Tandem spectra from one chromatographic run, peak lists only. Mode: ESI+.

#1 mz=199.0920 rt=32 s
(111.038,4),
(138.023,4),
(139.033,18),
(140.063,4),
(162.050,3),
(163.071,3),
(173.007,5),
(176.954,3),
(182.041,4),
(199.092,100)

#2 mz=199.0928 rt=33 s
(99.041,5),
(106.975,5),
(137.041,5),
(139.035,23),
(142.033,4),
(159.967,7),
(163.037,6),
(181.058,6),
(185.022,5),
(199.091,100)

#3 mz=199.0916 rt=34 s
(86.946,8),
(129.050,9),
(145.039,10),
(157.045,15),
(160.032,10),
(176.974,10),
(177.057,8),
(181.047,14),
(181.088,11),
(199.090,100)

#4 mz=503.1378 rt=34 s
(210.073,11),
(240.018,11),
(306.122,12),
(325.093,17),
(329.058,10),
(338.074,11),
(341.077,17),
(343.068,21),
(398.038,12),
(503.143,100)

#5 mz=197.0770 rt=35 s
(96.034,7),
(131.990,7),
(137.061,15),
(151.036,7),
(154.071,12),
(159.001,7),
(166.092,6),
(172.989,8),
(189.054,6),
(197.076,100)

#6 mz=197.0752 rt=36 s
(93.059,5),
(98.979,6),
(151.036,19),
(157.036,6),
(174.021,7),
(178.052,6),
(178.956,6),
(180.101,6),
(191.019,12),
(197.077,100)

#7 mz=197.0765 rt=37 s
(136.921,7),
(138.009,10),
(143.032,6),
(147.044,7),
(150.993,5),
(153.054,6),
(171.056,8),
(181.086,6),
(188.021,6),
(197.075,100)

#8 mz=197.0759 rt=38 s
(83.079,7),
(97.060,4),
(140.051,4),
(151.037,9),
(153.099,6),
(169.082,3),
(181.050,5),
(185.008,7),
(194.046,6),
(197.076,100)

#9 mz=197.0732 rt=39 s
(84.077,7),
(95.080,8),
(98.977,11),
(149.074,8),
(154.042,12),
(154.933,9),
(156.993,8),
(169.964,11),
(179.096,8),
(197.076,100)

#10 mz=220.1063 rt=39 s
(94.059,5),
(122.008,6),
(132.080,8),
(132.098,9),
(146.067,5),
(176.115,100),
(177.119,15),
(213.971,7),
(215.895,6),
(220.106,16)

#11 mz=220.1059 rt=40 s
(90.048,6),
(95.054,13),
(110.972,5),
(144.099,6),
(156.036,5),
(176.116,100),
(176.197,5),
(177.121,29),
(197.038,6),
(214.054,6)

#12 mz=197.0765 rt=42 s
(125.935,5),
(137.055,8),
(143.084,4),
(152.050,6),
(153.046,6),
(170.075,4),
(174.978,4),
(177.024,7),
(181.089,4),
(197.077,100)

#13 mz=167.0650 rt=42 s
(81.027,5),
(84.953,13),
(88.078,5),
(107.080,5),
(108.037,4),
(110.022,5),
(120.076,100),
(121.083,7),
(143.035,4),
(167.066,97)

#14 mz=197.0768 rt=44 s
(101.018,8),
(125.031,10),
(125.056,8),
(137.057,18),
(142.997,8),
(154.962,9),
(156.054,11),
(181.081,11),
(189.005,8),
(197.077,100)

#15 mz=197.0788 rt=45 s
(105.029,4),
(149.051,5),
(151.070,5),
(155.033,8),
(165.050,12),
(166.058,5),
(167.067,8),
(168.914,5),
(179.096,8),
(197.076,100)

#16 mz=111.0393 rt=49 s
(93.028,6),
(96.006,16),
(107.512,10),
(111.040,100)

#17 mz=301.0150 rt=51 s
(151.033,8),
(157.056,9),
(157.080,17),
(158.965,8),
(169.046,25),
(186.079,16),
(221.055,100),
(222.060,23),
(223.053,14),
(301.015,21)

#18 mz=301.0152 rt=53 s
(157.082,16),
(185.081,17),
(186.089,10),
(202.092,5),
(204.031,12),
(221.057,100),
(222.055,12),
(223.054,29),
(299.142,7),
(301.014,10)

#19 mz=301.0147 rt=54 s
(156.061,5),
(157.079,15),
(185.076,7),
(186.088,19),
(221.058,100),
(222.052,8),
(223.053,29),
(239.084,7),
(241.043,6),
(301.015,15)

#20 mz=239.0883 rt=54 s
(95.044,8),
(99.078,10),
(133.024,9),
(163.936,7),
(168.006,7),
(171.949,7),
(174.049,7),
(186.989,7),
(214.920,8),
(239.085,100)

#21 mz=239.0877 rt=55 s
(95.075,10),
(114.048,8),
(141.087,8),
(179.029,8),
(181.046,13),
(185.079,9),
(193.934,8),
(194.084,9),
(203.174,11),
(239.089,100)

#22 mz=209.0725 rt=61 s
(122.086,8),
(144.961,7),
(162.086,8),
(171.042,11),
(177.054,8),
(184.101,7),
(199.076,13),
(203.032,7),
(204.978,7),
(209.075,100)

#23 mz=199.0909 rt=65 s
(97.057,4),
(111.042,4),
(123.040,5),
(133.061,3),
(141.054,6),
(157.998,4),
(174.979,4),
(176.011,4),
(181.079,4),
(199.093,100)

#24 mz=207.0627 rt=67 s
(101.055,6),
(150.057,7),
(172.066,6),
(179.066,7),
(184.964,6),
(187.956,9),
(191.088,7),
(195.031,7),
(197.067,8),
(207.061,100)

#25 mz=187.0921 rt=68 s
(81.062,19),
(84.951,15),
(116.990,10),
(141.084,18),
(142.941,11),
(163.934,18),
(169.086,23),
(175.968,10),
(181.951,30),
(187.093,100)

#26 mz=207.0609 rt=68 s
(81.062,11),
(87.034,8),
(146.081,7),
(163.034,8),
(178.046,9),
(178.981,8),
(184.100,8),
(187.960,7),
(202.948,7),
(207.061,100)

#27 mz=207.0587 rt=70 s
(105.022,6),
(152.074,9),
(162.087,13),
(167.048,7),
(178.044,5),
(179.011,4),
(183.080,6),
(196.973,7),
(202.988,6),
(207.061,100)

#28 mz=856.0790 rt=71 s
(235.057,100),
(236.062,12),
(239.088,11),
(365.163,12),
(465.973,10),
(491.480,11),
(504.934,12),
(517.270,10),
(644.012,48),
(645.014,14)

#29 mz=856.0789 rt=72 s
(235.055,100),
(237.057,6),
(239.088,12),
(339.102,8),
(549.563,6),
(627.942,6),
(644.004,36),
(644.395,6),
(645.013,6),
(663.068,5)

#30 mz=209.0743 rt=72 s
(91.047,4),
(150.089,4),
(151.943,5),
(158.025,5),
(184.969,6),
(190.018,4),
(190.072,4),
(190.956,5),
(204.968,4),
(209.076,100)

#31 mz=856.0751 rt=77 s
(235.056,100),
(236.061,16),
(370.139,5),
(559.544,6),
(575.046,4),
(644.010,41),
(645.055,4),
(670.499,5),
(749.777,4),
(841.168,4)

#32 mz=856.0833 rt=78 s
(235.057,100),
(236.067,15),
(239.093,5),
(337.108,5),
(533.996,5),
(581.814,4),
(644.013,45),
(644.071,5),
(645.028,7),
(759.992,4)

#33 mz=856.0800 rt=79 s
(233.037,4),
(235.056,100),
(236.058,11),
(237.062,8),
(447.926,4),
(552.078,4),
(644.009,41),
(645.002,7),
(653.072,5),
(728.867,4)

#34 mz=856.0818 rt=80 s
(205.092,4),
(235.056,100),
(236.063,8),
(463.430,6),
(594.511,5),
(642.996,5),
(644.009,41),
(645.016,12),
(648.237,4),
(798.150,4)

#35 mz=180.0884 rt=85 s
(83.040,8),
(127.049,9),
(137.054,8),
(145.066,9),
(146.036,11),
(151.049,9),
(164.070,11),
(168.090,21),
(171.083,44),
(180.088,100)

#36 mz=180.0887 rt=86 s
(95.083,5),
(125.091,9),
(135.050,5),
(151.067,6),
(162.086,7),
(163.804,6),
(170.863,5),
(171.083,54),
(172.071,5),
(180.089,100)

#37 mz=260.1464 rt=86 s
(138.137,4),
(143.100,18),
(171.084,32),
(175.994,4),
(180.088,100),
(191.080,4),
(199.055,4),
(235.079,7),
(241.106,4),
(243.036,6)

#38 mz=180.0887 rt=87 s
(118.046,8),
(124.988,4),
(136.005,5),
(144.056,4),
(150.058,4),
(152.067,4),
(171.012,5),
(171.083,100),
(178.090,4),
(180.087,69)

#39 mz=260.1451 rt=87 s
(125.087,13),
(143.102,22),
(161.126,6),
(171.084,41),
(180.089,100),
(185.127,8),
(199.062,16),
(200.079,7),
(217.069,12),
(242.045,6)

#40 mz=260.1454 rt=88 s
(125.090,8),
(132.098,5),
(143.105,25),
(162.079,5),
(171.082,37),
(179.084,6),
(180.088,100),
(183.095,4),
(217.050,5),
(217.077,7)

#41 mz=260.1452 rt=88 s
(86.090,2),
(125.097,2),
(143.104,17),
(171.085,30),
(172.086,5),
(178.927,3),
(180.088,100),
(181.090,8),
(217.074,10),
(235.084,8)

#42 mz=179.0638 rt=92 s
(125.092,19),
(127.051,6),
(131.045,4),
(143.106,9),
(145.063,4),
(150.062,4),
(155.040,4),
(171.082,100),
(171.194,6),
(172.204,4)

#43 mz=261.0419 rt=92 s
(125.093,7),
(132.092,8),
(143.104,24),
(154.051,6),
(171.083,49),
(180.088,100),
(182.083,7),
(217.074,7),
(235.080,9),
(261.044,7)

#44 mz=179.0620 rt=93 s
(83.078,9),
(97.097,9),
(119.056,10),
(139.062,9),
(143.102,14),
(147.028,9),
(152.995,9),
(162.085,12),
(171.083,100),
(179.065,84)

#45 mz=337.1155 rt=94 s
(157.081,10),
(180.087,10),
(181.078,12),
(182.997,12),
(183.098,100),
(184.108,9),
(206.088,13),
(229.111,10),
(263.069,16),
(296.957,11)

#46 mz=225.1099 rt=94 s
(85.061,10),
(89.053,12),
(152.950,9),
(179.948,8),
(180.087,21),
(195.950,7),
(206.099,10),
(207.076,10),
(223.093,8),
(225.109,100)

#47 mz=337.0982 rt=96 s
(124.948,9),
(159.007,10),
(176.031,10),
(179.075,15),
(181.081,100),
(183.095,79),
(184.103,13),
(249.071,9),
(256.972,14),
(313.098,10)

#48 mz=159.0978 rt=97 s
(97.057,38),
(99.074,8),
(100.082,8),
(125.001,8),
(134.996,6),
(135.942,5),
(141.088,100),
(148.972,6),
(157.036,9),
(159.098,12)

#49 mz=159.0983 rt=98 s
(81.065,6),
(97.061,5),
(106.985,12),
(124.998,31),
(127.002,6),
(135.939,12),
(136.949,7),
(141.088,100),
(146.966,6),
(153.947,10)

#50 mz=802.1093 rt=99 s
(181.082,100),
(182.088,8),
(183.098,85),
(184.093,4),
(257.132,5),
(383.090,5),
(474.805,3),
(583.934,4),
(644.010,27),
(645.027,6)

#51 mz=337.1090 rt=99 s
(140.004,4),
(142.954,4),
(177.006,3),
(181.083,43),
(182.083,6),
(183.090,8),
(197.049,4),
(237.065,4),
(280.101,3),
(337.105,100)

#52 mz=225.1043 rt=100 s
(129.989,6),
(131.975,6),
(165.042,6),
(172.949,7),
(178.050,8),
(189.028,6),
(190.955,11),
(225.108,100)

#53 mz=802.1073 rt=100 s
(181.081,100),
(182.087,8),
(183.098,72),
(458.971,6),
(546.743,5),
(623.035,6),
(637.446,6),
(644.013,24),
(645.029,6),
(691.625,5)

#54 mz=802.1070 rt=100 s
(181.081,100),
(182.083,6),
(183.097,41),
(275.958,5),
(299.051,4),
(644.004,13),
(645.013,5),
(646.842,5),
(744.922,5),
(755.954,6)

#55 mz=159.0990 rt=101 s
(97.063,19),
(98.063,6),
(106.986,8),
(124.998,17),
(128.949,6),
(141.087,100),
(142.084,6),
(148.053,6),
(153.956,16),
(159.098,11)

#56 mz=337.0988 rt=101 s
(155.025,4),
(158.042,7),
(177.009,5),
(178.085,6),
(181.082,100),
(183.100,9),
(184.099,7),
(195.068,5),
(248.093,5),
(310.893,5)

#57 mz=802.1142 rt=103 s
(181.082,100),
(182.088,12),
(183.096,13),
(184.100,7),
(363.029,5),
(400.928,4),
(439.066,6),
(487.941,6),
(644.015,18),
(645.020,11)

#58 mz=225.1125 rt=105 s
(127.067,11),
(159.969,8),
(179.082,7),
(182.973,6),
(187.077,16),
(192.096,9),
(203.020,7),
(207.098,6),
(208.138,7),
(225.111,100)

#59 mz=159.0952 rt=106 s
(81.063,5),
(95.079,7),
(97.060,39),
(100.084,5),
(113.089,5),
(123.078,7),
(129.088,5),
(137.044,5),
(141.088,100),
(159.097,25)

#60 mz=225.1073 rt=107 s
(95.079,8),
(166.052,7),
(169.083,8),
(184.968,6),
(187.078,8),
(190.950,6),
(207.098,12),
(209.048,7),
(215.021,6),
(225.107,100)

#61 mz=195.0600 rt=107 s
(135.042,11),
(149.092,5),
(154.940,4),
(172.951,5),
(175.074,5),
(176.066,4),
(179.146,6),
(195.062,100)

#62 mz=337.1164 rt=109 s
(147.096,8),
(159.097,20),
(173.082,8),
(177.039,10),
(177.124,8),
(181.081,100),
(183.096,12),
(192.053,9),
(259.084,8),
(261.064,12)

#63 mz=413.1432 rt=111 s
(140.996,6),
(213.099,9),
(225.111,6),
(253.119,9),
(255.088,14),
(255.113,7),
(276.067,7),
(398.105,8),
(411.095,7),
(413.144,100)

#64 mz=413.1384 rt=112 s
(174.996,12),
(198.042,9),
(217.068,9),
(241.083,10),
(251.090,9),
(269.103,9),
(323.056,10),
(325.077,15),
(380.203,10),
(413.142,100)

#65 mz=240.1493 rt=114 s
(89.053,100),
(133.082,94),
(141.088,53),
(149.096,36),
(166.050,39),
(177.136,30),
(178.127,59),
(195.131,43),
(205.070,32),
(205.119,32)

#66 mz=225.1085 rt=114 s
(139.110,2),
(148.052,3),
(159.968,2),
(168.059,2),
(173.073,2),
(177.082,2),
(182.088,2),
(185.061,2),
(202.027,2),
(225.108,100)

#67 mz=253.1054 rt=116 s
(124.112,8),
(146.102,8),
(166.089,8),
(189.072,9),
(193.085,13),
(194.123,7),
(195.141,9),
(197.087,6),
(211.022,6),
(253.105,100)

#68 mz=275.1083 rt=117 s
(153.089,7),
(193.008,7),
(193.050,8),
(198.078,8),
(201.048,9),
(206.055,9),
(213.052,8),
(254.066,8),
(256.149,10),
(275.108,100)

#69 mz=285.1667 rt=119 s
(129.053,9),
(180.108,7),
(200.088,8),
(216.060,9),
(223.095,8),
(225.109,16),
(228.009,8),
(255.053,8),
(283.149,8),
(285.167,100)

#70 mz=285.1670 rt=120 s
(97.063,5),
(128.121,5),
(216.077,5),
(225.106,19),
(226.125,7),
(240.094,4),
(267.155,13),
(272.063,4),
(283.158,5),
(285.165,100)

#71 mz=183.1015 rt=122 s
(93.061,5),
(99.039,8),
(123.077,7),
(125.056,10),
(126.063,5),
(141.956,5),
(155.105,9),
(159.967,7),
(165.088,29),
(183.099,100)

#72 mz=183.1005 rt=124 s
(99.040,8),
(123.077,11),
(125.055,43),
(137.092,21),
(147.075,12),
(155.102,19),
(159.964,9),
(165.087,57),
(166.092,8),
(183.098,100)

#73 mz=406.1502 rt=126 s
(104.066,12),
(139.035,3),
(151.035,13),
(207.065,3),
(223.092,3),
(285.075,2),
(303.086,100),
(304.095,10),
(305.088,3),
(406.148,4)

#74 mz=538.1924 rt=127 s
(303.085,100),
(304.088,22),
(337.104,64),
(338.107,11),
(339.109,4),
(339.142,5),
(341.162,4),
(435.126,17),
(436.127,4),
(538.185,4)

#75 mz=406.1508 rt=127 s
(104.065,8),
(139.040,7),
(151.037,16),
(223.093,16),
(251.256,7),
(255.057,5),
(293.174,5),
(303.088,100),
(304.090,22),
(406.150,5)

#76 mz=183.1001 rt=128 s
(93.065,7),
(99.039,6),
(119.080,7),
(123.076,16),
(125.055,23),
(137.092,8),
(155.102,7),
(165.087,44),
(166.091,7),
(183.098,100)

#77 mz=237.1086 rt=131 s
(139.045,5),
(149.057,4),
(150.062,5),
(161.067,5),
(191.071,5),
(202.129,6),
(218.076,7),
(231.951,7),
(235.093,12),
(237.108,100)

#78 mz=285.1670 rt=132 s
(134.085,4),
(161.053,4),
(182.114,8),
(183.111,4),
(217.037,4),
(251.130,4),
(253.100,7),
(267.153,3),
(283.153,14),
(285.166,100)

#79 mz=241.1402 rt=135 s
(123.036,2),
(181.083,2),
(207.138,3),
(207.167,2),
(209.101,2),
(210.033,2),
(223.096,3),
(223.135,3),
(225.074,3),
(241.141,100)

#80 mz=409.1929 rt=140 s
(165.089,2),
(203.049,2),
(239.087,2),
(241.138,4),
(251.123,3),
(278.160,4),
(365.117,3),
(391.190,17),
(407.158,3),
(409.190,100)

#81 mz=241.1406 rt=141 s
(123.115,2),
(125.092,2),
(126.053,8),
(177.101,2),
(193.117,2),
(207.136,4),
(223.101,3),
(223.134,7),
(238.111,2),
(241.140,100)

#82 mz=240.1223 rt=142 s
(89.054,2),
(126.052,15),
(137.055,1),
(151.109,2),
(165.087,2),
(179.065,2),
(195.101,2),
(205.071,1),
(223.105,3),
(240.122,100)

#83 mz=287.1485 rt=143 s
(163.071,31),
(167.067,71),
(181.086,6),
(193.084,6),
(195.100,49),
(196.101,8),
(211.093,9),
(213.111,100),
(214.112,7),
(287.148,9)

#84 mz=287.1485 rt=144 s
(135.072,12),
(163.073,44),
(167.067,100),
(168.072,15),
(193.083,10),
(195.099,79),
(211.096,14),
(213.112,95),
(249.144,8),
(287.148,12)

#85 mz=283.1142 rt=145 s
(99.039,5),
(153.088,4),
(207.099,4),
(223.132,4),
(259.026,5),
(265.140,47),
(266.142,10),
(279.080,4),
(281.136,48),
(283.115,100)

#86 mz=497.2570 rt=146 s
(181.047,14),
(281.139,4),
(283.148,15),
(311.140,4),
(349.131,5),
(453.204,7),
(456.289,5),
(479.244,26),
(495.152,4),
(497.257,100)

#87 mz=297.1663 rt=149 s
(151.035,3),
(153.086,5),
(191.830,2),
(195.099,3),
(215.101,2),
(225.088,3),
(263.162,3),
(295.126,3),
(295.153,6),
(297.167,100)

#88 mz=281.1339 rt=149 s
(139.051,3),
(176.076,3),
(183.099,2),
(203.154,3),
(207.102,3),
(215.019,2),
(247.039,2),
(263.123,4),
(265.143,28),
(281.136,100)

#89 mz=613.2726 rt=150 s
(207.138,13),
(211.133,12),
(217.122,30),
(235.133,52),
(253.142,81),
(254.147,31),
(271.153,35),
(289.165,100),
(355.168,12),
(369.184,13)

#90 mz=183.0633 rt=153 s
(95.044,15),
(123.040,69),
(125.019,7),
(137.092,8),
(140.044,18),
(155.068,59),
(160.074,9),
(165.091,9),
(167.101,6),
(183.062,100)

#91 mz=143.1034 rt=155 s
(79.046,5),
(83.080,27),
(85.058,4),
(90.015,4),
(97.096,71),
(98.102,5),
(107.080,4),
(125.092,100),
(126.099,14),
(143.102,53)

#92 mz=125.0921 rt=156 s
(81.062,21),
(83.042,7),
(97.096,5),
(107.079,20),
(125.093,100)

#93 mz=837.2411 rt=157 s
(156.008,12),
(249.111,14),
(267.123,5),
(283.155,2),
(285.020,100),
(286.024,12),
(287.016,32),
(288.020,4),
(575.214,3)

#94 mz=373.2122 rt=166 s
(89.054,34),
(133.083,62),
(135.112,46),
(144.074,39),
(166.085,37),
(177.113,21),
(188.102,25),
(191.144,23),
(193.156,87),
(211.167,100)

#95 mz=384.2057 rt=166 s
(87.038,3),
(188.101,3),
(223.130,6),
(280.154,4),
(325.155,3),
(365.197,3),
(373.719,3),
(381.189,3),
(382.195,6),
(384.206,100)

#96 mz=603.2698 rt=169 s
(227.058,3),
(245.068,9),
(263.080,15),
(281.090,3),
(415.164,100),
(416.168,20),
(417.171,3),
(433.175,6)

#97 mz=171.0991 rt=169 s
(81.064,5),
(83.079,34),
(84.083,6),
(97.096,88),
(98.097,9),
(107.080,16),
(125.092,100),
(126.094,8),
(135.077,4),
(153.090,6)

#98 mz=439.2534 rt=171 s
(89.054,100),
(133.081,95),
(144.074,69),
(155.095,26),
(166.088,85),
(177.107,58),
(188.100,38),
(232.126,22),
(437.211,45),
(437.250,81)

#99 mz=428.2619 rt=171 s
(89.054,90),
(124.076,25),
(133.082,100),
(146.092,15),
(155.097,18),
(164.104,16),
(177.112,49),
(199.122,18),
(221.133,22),
(426.252,18)

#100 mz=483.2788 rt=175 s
(89.053,84),
(133.082,88),
(144.075,64),
(166.084,36),
(177.111,49),
(188.100,43),
(210.115,31),
(283.155,27),
(481.246,83),
(481.275,100)

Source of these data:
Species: Homo sapiens
Acquired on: maXis
Material: skin
Clinical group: healthy
Title: DrugMetabolism
MassIVE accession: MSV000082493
